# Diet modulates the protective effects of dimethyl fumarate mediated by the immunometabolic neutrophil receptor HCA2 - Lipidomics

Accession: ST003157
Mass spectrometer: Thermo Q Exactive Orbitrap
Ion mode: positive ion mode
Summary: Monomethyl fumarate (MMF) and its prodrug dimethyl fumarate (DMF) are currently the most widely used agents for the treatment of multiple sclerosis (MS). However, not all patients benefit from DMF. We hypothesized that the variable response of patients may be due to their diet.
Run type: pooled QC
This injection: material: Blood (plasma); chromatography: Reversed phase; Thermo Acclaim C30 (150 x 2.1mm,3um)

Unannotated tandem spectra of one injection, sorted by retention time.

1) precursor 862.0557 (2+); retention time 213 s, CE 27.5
          Peak m/z Relative intensity
=====================================
           309.280                999
           133.086                446
           310.283                280
           177.112                109
           131.070                 41

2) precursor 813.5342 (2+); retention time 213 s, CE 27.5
          Peak m/z Relative intensity
=====================================
           283.264                999
           133.086                222
          1557.674                 73
           177.113                 72
           720.986                 61
           482.627                 59
           369.425                 57
           665.485                 56
           604.420                 54
           197.851                 46
           283.371                 45
           222.762                 44

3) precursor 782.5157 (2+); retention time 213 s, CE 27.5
          Peak m/z Relative intensity
=====================================
           309.280                999
           133.086                652
           177.113                204
           155.071                 56
           131.070                 54
           175.097                 54
           239.150                 52
           415.258                 50
           283.177                 49
           310.284                 47
           243.124                 45
           137.060                 45
           113.060                 43
           419.232                 42
           111.044                 42
           287.150                 42

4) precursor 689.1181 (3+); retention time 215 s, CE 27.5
          Peak m/z Relative intensity
=====================================
           309.280                999
           310.283                235
           177.112                125
          1421.755                 57
          1174.549                 55
           283.175                 53
           896.323                 49
           239.150                 40

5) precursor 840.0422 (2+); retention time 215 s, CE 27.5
          Peak m/z Relative intensity
=====================================
           309.280                999
           133.086                323
           310.282                196
           177.112                 76

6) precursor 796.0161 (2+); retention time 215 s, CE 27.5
          Peak m/z Relative intensity
=====================================
           309.280                999
           133.086                520
           177.113                188
           310.284                 97
           155.071                 62
           137.060                 50
           239.149                 47
           175.096                 42
           111.044                 41
           691.287                 41

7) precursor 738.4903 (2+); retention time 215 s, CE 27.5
          Peak m/z Relative intensity
=====================================
           133.086                999
           309.280                763
           177.113                241
           131.071                 94
           111.045                 81
           243.123                 79
           155.071                 79
           199.097                 76
           113.060                 75
           283.175                 69
           137.060                 58
           287.149                 47
           195.123                 47
           463.244                 46
           157.086                 45
          1217.603                 44
           218.512                 43
           156.615                 41
           104.823                 41
           152.201                 41
           138.255                 41

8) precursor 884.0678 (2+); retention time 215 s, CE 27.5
          Peak m/z Relative intensity
=====================================
           309.280                999
           133.086                306
           310.283                184
           177.112                134
           620.344                 59
           544.577                 58
           773.752                 57
           757.097                 56
           275.280                 50
           131.070                 42
           247.418                 41

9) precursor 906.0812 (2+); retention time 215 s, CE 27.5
          Peak m/z Relative intensity
=====================================
           309.280                999
           133.086                346
           310.283                187
           177.113                119
           521.215                 95
           376.624                 92
           431.006                 91
           230.702                 84
           344.295                 83
           259.213                 81
           190.533                 67
           209.549                 60

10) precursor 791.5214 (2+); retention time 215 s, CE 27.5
          Peak m/z Relative intensity
=====================================
           283.264                999
           133.086                243
           693.519                131
          1270.577                128
           699.961                123
           683.704                122
           816.170                108
           515.204                105
           186.017                 84
           242.168                 79
           149.753                 66
           158.112                 61

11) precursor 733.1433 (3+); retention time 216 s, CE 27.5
          Peak m/z Relative intensity
=====================================
           309.281                999
           894.249                264
           899.324                239
           310.386                183
           274.434                164
           206.364                160
           265.385                160
           237.910                149
           168.719                115

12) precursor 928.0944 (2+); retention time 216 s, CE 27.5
          Peak m/z Relative intensity
=====================================
           309.281                999
          1070.620                274
           133.086                256
           397.050                162
           369.017                139
           133.105                102
           134.418                 94

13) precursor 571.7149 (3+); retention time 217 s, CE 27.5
          Peak m/z Relative intensity
=====================================
           184.074                999
           504.344                444
           512.286                434
          1477.326                418
           513.293                365
           633.599                323
           468.240                263
           315.385                246
           238.982                233
           169.900                216
           120.767                169
           161.856                167

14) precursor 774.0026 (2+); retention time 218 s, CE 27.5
          Peak m/z Relative intensity
=====================================
           309.280                999
           133.086                436
           177.112                120
           310.284                 78
           327.201                 50
           243.122                 50
           331.174                 43
           137.060                 43

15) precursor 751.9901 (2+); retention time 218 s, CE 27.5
          Peak m/z Relative intensity
=====================================
           309.280                999
           133.086                715
           177.113                223
           327.202                 61
           283.177                 61
           155.070                 59
           175.097                 56
           137.061                 55
           331.176                 54
           113.060                 50
           375.201                 50
           111.045                 50
           778.085                 49
           611.005                 47
           131.071                 47
           239.150                 42
           272.452                 41
           245.111                 41
           310.282                 41
           371.232                 40

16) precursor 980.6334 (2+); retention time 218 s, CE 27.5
          Peak m/z Relative intensity
=====================================
           309.280                999
           929.577                226
           494.601                189
           651.450                167
          1119.616                157
           393.287                148
           344.175                141
           350.873                139
           216.847                115
           150.558                113

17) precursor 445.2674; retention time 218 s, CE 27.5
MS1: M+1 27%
          Peak m/z Relative intensity
=====================================
            91.950                999
           445.268                681
           277.026                301
           232.088                282
            82.070                260

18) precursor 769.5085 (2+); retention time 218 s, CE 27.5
          Peak m/z Relative intensity
=====================================
           283.264                999
           133.087                372
           696.221                130
          1316.427                130
           609.293                127
           129.102                123
           274.313                120
           299.572                113
           187.514                112
           330.343                112
           146.130                110
           197.348                109
           178.262                106

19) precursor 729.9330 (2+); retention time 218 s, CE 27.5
          Peak m/z Relative intensity
=====================================
           309.279                999
           133.086                818
           177.113                134
           111.044                111
           283.173                 79
           562.341                 68
           581.173                 68
           155.071                 65
           960.452                 63
           170.173                 63
           442.086                 59
           512.396                 58

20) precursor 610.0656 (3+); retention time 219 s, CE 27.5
          Peak m/z Relative intensity
=====================================
           309.280                999
           133.086                383
           177.112                213
           310.284                177
          1543.155                161
           986.780                146
           615.172                134
           200.011                 96
           234.219                 90
           160.190                 73
           127.312                 68
           133.126                 67

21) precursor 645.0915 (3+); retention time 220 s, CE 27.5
          Peak m/z Relative intensity
=====================================
           309.280                999
          1573.654                250
           465.239                187
           177.113                186
           749.359                163
           133.086                151
           310.277                146
           489.904                145
           497.895                142
           370.127                131
           211.456                120
           203.148                118
           173.925                109
           142.330                107
           201.686                104
           176.004                 94
           133.716                 87

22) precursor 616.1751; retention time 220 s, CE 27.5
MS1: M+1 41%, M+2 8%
          Peak m/z Relative intensity
=====================================
           616.179                999
           557.166                263
            89.060                 28
           309.280                 23
            91.953                 19
            91.948                 15
           133.087                 13

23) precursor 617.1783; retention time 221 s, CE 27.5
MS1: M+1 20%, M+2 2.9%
          Peak m/z Relative intensity
=====================================
           617.182                999
           558.167                253
            91.950                 43
            91.955                 20
           563.099                 18
           314.020                 18
           538.658                 17

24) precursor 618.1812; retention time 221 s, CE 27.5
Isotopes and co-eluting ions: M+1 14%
          Peak m/z Relative intensity
=====================================
           618.184                999
            91.950                220
           559.170                168
            91.955                131
           505.997                111
           505.140                111
           534.580                103

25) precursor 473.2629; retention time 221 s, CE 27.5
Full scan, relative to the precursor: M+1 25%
          Peak m/z Relative intensity
=====================================
            91.951                999
           473.264                569
           395.344                192
           443.533                170
           146.983                168
           384.414                163
           111.953                153
           188.098                150
           409.801                149

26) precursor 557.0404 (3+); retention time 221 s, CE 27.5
          Peak m/z Relative intensity
=====================================
          1320.515                999
          1210.555                876
           887.875                855
           662.054                825
           396.555                737
           394.149                722
           263.163                622
           181.372                575
           190.703                503
           169.928                489
           182.304                480
           140.162                457
           139.082                429

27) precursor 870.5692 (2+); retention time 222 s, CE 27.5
          Peak m/z Relative intensity
=====================================
           309.280                999
           133.086                233
           177.113                 86

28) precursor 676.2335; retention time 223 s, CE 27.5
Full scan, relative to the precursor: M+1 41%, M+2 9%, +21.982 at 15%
          Peak m/z Relative intensity
=====================================
           616.179                999
           557.164                110
            91.952                 48

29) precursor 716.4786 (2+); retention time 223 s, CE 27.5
          Peak m/z Relative intensity
=====================================
           309.280                999
           133.086                439
           177.112                 55
           239.150                 52
           310.283                 51
           111.045                 48
          1114.732                 46
           137.060                 45
           283.178                 45
           318.418                 43
           120.735                 40

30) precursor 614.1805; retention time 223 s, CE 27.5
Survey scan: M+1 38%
          Peak m/z Relative intensity
=====================================
           614.182                999
            91.955                220
            91.949                212
           555.168                201
           107.063                122
           591.548                119
           269.121                118
            50.037                105

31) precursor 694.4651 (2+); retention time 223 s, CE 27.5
          Peak m/z Relative intensity
=====================================
           309.280                999
           133.086                575
           177.112                163
           109.848                117
           331.181                109
           268.687                105
           453.600                102
           547.898                101
           128.010                 97
           163.022                 92

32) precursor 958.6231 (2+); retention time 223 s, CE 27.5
          Peak m/z Relative intensity
=====================================
           309.280                999
           133.086                379
           289.696                253
           583.681                245
           530.271                222
           227.287                200
           168.176                189
           171.420                159
           160.583                149

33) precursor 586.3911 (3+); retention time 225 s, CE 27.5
          Peak m/z Relative intensity
=====================================
           638.780                999
          1274.829                836
           773.281                634
           228.803                624
           495.573                578
           155.444                423
           148.724                344

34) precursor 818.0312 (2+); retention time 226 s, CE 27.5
          Peak m/z Relative intensity
=====================================
           309.280                999
           133.086                358
          1635.700                251
          1309.599                228
          1489.856                202
           392.958                175
           393.762                173
           227.586                140
           182.916                115
           124.957                110
           169.324                110

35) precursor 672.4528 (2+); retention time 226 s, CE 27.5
          Peak m/z Relative intensity
=====================================
           309.280                999
           133.087                632
           489.357                529
           181.059                328
           369.686                324
            93.039                282
           216.959                278
           172.301                275

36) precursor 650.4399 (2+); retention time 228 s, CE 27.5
          Peak m/z Relative intensity
=====================================
           184.074                999
            91.951                 60

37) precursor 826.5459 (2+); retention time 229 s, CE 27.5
          Peak m/z Relative intensity
=====================================
           309.280                999
           133.086                358
           177.113                132
           311.296                 95
          1364.066                 86
          1332.573                 76
          1085.951                 75
           950.665                 74
           734.534                 69
           337.380                 62
           504.707                 56
           217.451                 50
           199.284                 45

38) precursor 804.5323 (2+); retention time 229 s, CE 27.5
          Peak m/z Relative intensity
=====================================
           309.279                999
           133.087                277
           177.112                122
           310.283                 68
           979.388                 66
          1118.227                 63
           550.346                 56
           239.150                 51
           124.732                 41

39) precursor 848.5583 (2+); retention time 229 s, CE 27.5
          Peak m/z Relative intensity
=====================================
           309.280                999
           133.086                334
           310.283                157
          1478.625                119
           177.111                116
           721.690                104
           845.024                 92
           308.911                 84
           366.880                 82
           282.786                 79
           281.901                 73
           272.987                 70
           249.389                 66
           176.989                 57
           130.130                 51
           161.787                 49

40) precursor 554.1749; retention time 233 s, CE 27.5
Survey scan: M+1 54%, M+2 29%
          Peak m/z Relative intensity
=====================================
            91.952                999
           184.074                366
           551.468                365
           508.593                347
           212.186                326
           205.799                297
           106.879                285
